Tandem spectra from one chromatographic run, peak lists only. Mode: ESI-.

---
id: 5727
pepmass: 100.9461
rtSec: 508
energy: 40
msms:
- [100.9461, 100]
- [61.0355, 3]

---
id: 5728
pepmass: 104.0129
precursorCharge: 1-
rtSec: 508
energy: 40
msms:
- [104.0130, 100]
- [75.2177, 6]

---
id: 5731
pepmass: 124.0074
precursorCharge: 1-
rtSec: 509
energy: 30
msms:
- [124.0074, 100]
- [79.9573, 33]

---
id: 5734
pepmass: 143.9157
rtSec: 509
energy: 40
msms:
- [99.9257, 100]
- [61.9884, 61]
- [117.0207, 30]
- [128.8714, 13]
- [143.9166, 13]

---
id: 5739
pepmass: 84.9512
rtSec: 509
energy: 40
msms:
- [84.9907, 100]
- [84.9512, 75]
- [85.0043, 55]
- [85.0295, 9]

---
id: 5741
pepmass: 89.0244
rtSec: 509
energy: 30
msms:
- [89.0245, 100]
- [52.0060, 2]
- [76.0270, 2]
- [61.1894, 2]
- [81.2449, 2]

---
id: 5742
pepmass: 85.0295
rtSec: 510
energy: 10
msms:
- [85.0295, 100]
- [57.9935, 14]

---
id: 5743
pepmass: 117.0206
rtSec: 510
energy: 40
msms:
- [99.9257, 100]
- [117.0206, 10]

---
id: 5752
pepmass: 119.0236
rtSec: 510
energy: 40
msms:
- [101.9238, 100]
- [76.9701, 68]
- [66.0098, 54]
- [101.0070, 15]
- [93.0206, 15]
- [94.9809, 12]
- [92.0127, 10]
- [99.9256, 9]
- [109.8990, 6]

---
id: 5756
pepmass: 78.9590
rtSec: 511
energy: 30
msms:
- [78.9590, 100]
- [73.6900, 8]
- [61.0114, 8]

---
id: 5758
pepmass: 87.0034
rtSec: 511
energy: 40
msms:
- [87.0034, 100]
- [65.5534, 5]

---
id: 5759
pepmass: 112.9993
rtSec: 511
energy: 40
msms:
- [68.9957, 100]
- [112.9992, 37]
- [63.8838, 6]

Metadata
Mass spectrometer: Thermo Orbitrap Exploris 120
Preparation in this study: Colon (25 mg) homogenised in cold 80% methanol, dried, reconstituted; HILIC ( Premier ZHILIC) on Orbitrap Exploris 120, negative ESI, m/z 70-1050, pooled QC runs.
Run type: pooled QC
Run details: material: Colon; chromatography: HILIC; Premier ZHILIC column (2.1 × 100 mm, 1.7 μm)
Study: In Vivo Metabolic Flux Analysis of Glycolysis and the Pentose Phosphate Pathway Using U-¹³C-Glucose Stable Isotope Tracing
